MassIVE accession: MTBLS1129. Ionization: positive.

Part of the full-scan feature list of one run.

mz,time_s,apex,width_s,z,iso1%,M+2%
580.943,251,1.0e4,2,-,-,-
582.073,251,1.0e4,2,-,-,-
683.250,251,9.8e3,2,-,-,-
815.298,251,9.5e3,2,-,-,-
674.089,251,9.4e3,3,-,-,-
581.650,251,9.1e3,2,-,-,-
682.103,251,8.9e3,2,-,-,-
806.297,251,8.8e3,2,-,-,-
814.710,251,8.4e3,2,-,-,-
683.417,251,8.1e3,2,-,-,-
675.586,251,7.7e3,2,-,-,-
588.079,251,7.6e3,2,-,-,-
678.923,251,7.1e3,2,-,-,-
671.749,251,6.9e3,1,-,-,-
586.655,251,6.6e3,2,-,-,-
578.928,251,6.6e3,2,-,-,-
681.762,251,2.1e4,2,-,-,-
587.654,251,2.0e4,2,-,-,-
593.941,251,1.5e4,2,-,-,-
681.931,251,1.5e4,2,-,-,-
586.945,251,1.5e4,2,-,-,-
593.234,251,1.5e4,2,-,-,-
586.802,251,1.4e4,2,-,-,-
682.255,251,1.4e4,2,3,118,-
689.759,251,1.3e4,2,3,68,-
689.928,251,1.3e4,2,-,-,-
814.508,251,1.2e4,2,-,-,-
688.933,251,1.1e4,2,3,110,-
814.307,251,1.1e4,2,-,-,-
588.361,251,1.1e4,2,-,-,-
815.497,251,1.1e4,2,-,-,-
593.091,251,1.1e4,2,-,-,-
594.652,251,1.1e4,2,-,-,-
588.218,251,1.0e4,2,-,-,-
587.941,251,9.9e3,2,-,-,-
823.515,251,9.2e3,2,-,-,-
690.261,251,7.8e3,2,3,78,-
815.102,251,7.7e3,2,-,-,-
815.696,251,7.1e3,2,-,-,-
678.755,251,7.0e3,2,-,-,-
592.950,251,6.9e3,2,-,-,-
688.766,251,6.7e3,2,3,199,-
588.645,251,6.1e3,2,-,-,-
593.801,252,1.6e4,2,1,52,-
600.232,252,1.3e4,2,-,-,-
697.265,252,1.1e4,2,-,-,-
599.524,252,1.1e4,2,-,-,-
600.372,252,1.1e4,2,-,-,-
696.438,252,1.1e4,2,2,57,-
696.274,252,1.0e4,2,3,86,-
594.509,252,1.0e4,2,-,-,-
600.940,252,9.4e3,2,-,-,-
697.097,252,9.1e3,2,3,86,-
599.380,252,8.9e3,2,-,-,-
593.378,252,8.6e3,2,-,-,-
823.112,252,8.5e3,2,1,73,-
831.916,252,7.6e3,2,-,-,-
832.117,252,7.2e3,2,-,-,-
599.810,252,7.2e3,2,-,-,-
696.771,252,6.6e3,2,-,-,-
600.519,252,6.6e3,2,-,-,-
597.656,252,5.3e3,2,-,-,-
698.092,252,4.2e3,2,-,-,-
605.813,252,1.1e4,2,-,-,-
600.090,252,1.1e4,2,-,-,-
606.523,252,9.5e3,2,-,-,-
606.663,252,8.9e3,2,-,-,-
606.379,252,8.9e3,2,-,-,-
599.669,252,8.9e3,2,-,-,-
703.778,252,8.8e3,2,2,63,-
612.667,252,7.9e3,2,-,-,-
605.957,252,7.7e3,2,-,-,-
605.669,252,7.2e3,2,-,-,-
703.606,252,6.9e3,2,3,103,-
599.950,252,6.8e3,2,-,-,-
704.435,252,6.7e3,2,3,90,-
606.238,252,6.5e3,2,-,-,-
612.954,252,6.5e3,2,-,-,-
611.962,252,6.1e3,2,-,-,-
606.805,252,5.6e3,2,-,-,-
710.947,252,5.1e3,2,3,98,-
840.923,252,5.1e3,2,-,-,-
607.230,252,4.8e3,2,-,-,-
705.435,252,4.0e3,2,-,-,-
612.811,252,8.6e3,2,-,-,-
612.102,252,6.7e3,2,-,-,-
619.101,252,6.5e3,2,-,-,-
711.773,252,6.0e3,2,3,75,-
711.116,252,5.7e3,2,2,60,-
718.281,252,4.7e3,2,-,-,-
619.243,252,4.5e3,2,-,-,-
618.392,252,4.4e3,2,-,-,-
849.929,252,4.2e3,2,-,-,-
719.110,252,4.0e3,2,-,-,-
471.183,253,1.5e4,2,1,17,-
618.957,253,5.3e3,2,-,-,-
624.825,253,4.3e3,2,-,-,-
618.537,253,4.2e3,2,-,-,-
625.246,253,4.1e3,2,-,-,-
618.818,253,3.9e3,3,-,-,-
612.525,253,3.9e3,2,-,-,-
624.682,253,3.8e3,2,-,-,-
725.790,253,3.6e3,2,-,-,-
625.532,253,3.6e3,2,-,-,-
261.110,253,7.1e3,2,-,-,-
357.137,254,4.0e3,3,-,-,-
760.580,254,4.9e3,9,-,-,-
307.181,255,7.9e3,3,1,24,-
257.979,255,5.5e3,12,-,-,-
314.134,256,5.8e3,3,-,-,-
290.073,256,1.1e4,4,-,-,-
439.162,256,5.3e3,3,-,-,-
292.073,256,5.2e3,3,-,-,-
356.077,256,3.7e3,2,-,-,-
247.244,257,1.9e4,3,-,-,-
479.141,257,1.7e4,3,1,17,104
929.217,257,6.2e3,8,-,-,-
851.703,257,5.7e3,3,-,-,-
929.403,257,3.9e3,6,-,-,-
282.907,257,3.9e3,2,-,-,-
702.440,257,5.9e3,2,1,40,-
851.787,257,4.9e3,5,-,-,-
202.217,258,1.1e4,2,1,16,-
239.966,259,1.0e4,7,-,-,-
353.227,259,3.7e3,3,-,-,-
262.110,259,7.8e3,4,-,-,-
245.138,259,5.4e3,2,-,-,-
169.046,259,5.0e3,10,-,-,-
219.896,260,4.3e3,10,-,-,-
199.183,260,9.5e3,3,-,-,-
262.236,261,7.6e3,2,-,-,-
738.437,262,2.5e4,2,1,30,9
716.730,262,1.6e4,2,-,-,-
739.438,262,8.6e3,3,1,25,-
257.975,263,5.4e3,6,-,-,-
163.075,264,4.6e3,3,-,-,-
245.138,264,9.2e3,3,-,-,-
272.936,264,9.0e3,3,-,-,-
323.082,264,3.6e3,4,-,-,-
246.151,264,2.0e4,4,1,12,-
282.903,264,4.2e3,16,-,-,-
257.979,265,5.9e3,6,-,-,-
732.489,265,4.6e3,2,1,41,-
210.186,265,3.8e3,3,-,-,-
584.361,267,1.0e4,2,1,26,-
741.456,267,6.8e3,3,-,-,-
165.046,267,4.0e3,124,-,-,-
219.899,267,4.7e3,4,-,-,-
282.907,267,4.4e3,3,-,-,-
160.987,268,9.5e3,109,-,-,-
112.978,268,9.7e3,129,-,-,-
290.944,268,5.6e3,119,-,-,-
219.896,269,4.7e3,3,-,-,-
272.933,270,9.7e3,39,-,-,-
298.044,271,3.4e4,1,-,-,-
198.940,271,1.4e4,110,-,-,-
273.955,271,9.1e3,74,-,-,-
231.907,271,7.5e3,21,-,-,-
100.112,271,5.2e3,1,-,-,-
141.958,271,7.0e3,42,-,-,-
169.046,271,6.0e3,116,-,-,-
185.022,272,5.6e3,43,-,-,-
181.121,272,3.6e3,3,-,-,-
557.217,274,4.0e3,3,1,23,-
139.018,275,8.7e3,126,-,-,-
287.173,276,1.2e4,3,1,15,-
257.979,276,6.0e3,7,-,-,-
367.135,277,9.8e3,3,1,15,-
272.933,278,9.6e3,2,-,-,-
250.177,279,1.2e4,7,1,14,-
700.463,279,9.4e3,2,1,37,-
542.370,279,5.1e3,2,-,-,-
301.075,280,4.0e3,65,-,-,-
279.092,280,1.1e4,71,1,20,-
362.194,280,5.2e3,3,1,24,-
271.188,282,1.1e4,3,-,-,-
272.936,282,9.8e3,6,-,-,-
225.198,283,3.3e4,2,-,-,-
344.213,283,5.5e3,3,1,29,-
308.125,284,4.7e3,2,-,-,-
282.903,284,4.7e3,29,-,-,-
231.907,285,6.7e3,13,-,-,-
219.896,285,4.9e3,3,-,-,-
156.041,286,5.7e3,127,2,19,-
260.166,287,7.8e3,3,-,-,-
359.291,287,7.8e3,2,1,20,-
272.933,289,9.8e3,4,-,-,-
257.979,289,5.2e3,3,-,-,-
219.899,289,5.1e3,8,-,-,-
90.526,289,4.4e3,38,-,-,-
231.910,290,6.3e3,3,-,-,-
355.264,290,5.3e3,3,1,26,-
353.157,290,7.0e3,3,-,-,-
90.508,290,4.4e3,3,-,-,-
239.966,291,1.2e4,37,-,-,-
309.131,292,1.4e4,3,1,14,-
272.933,292,9.3e3,3,-,-,-
475.241,292,4.0e3,3,-,-,-
365.276,292,3.8e3,3,-,-,-
255.157,292,4.7e3,3,-,-,-
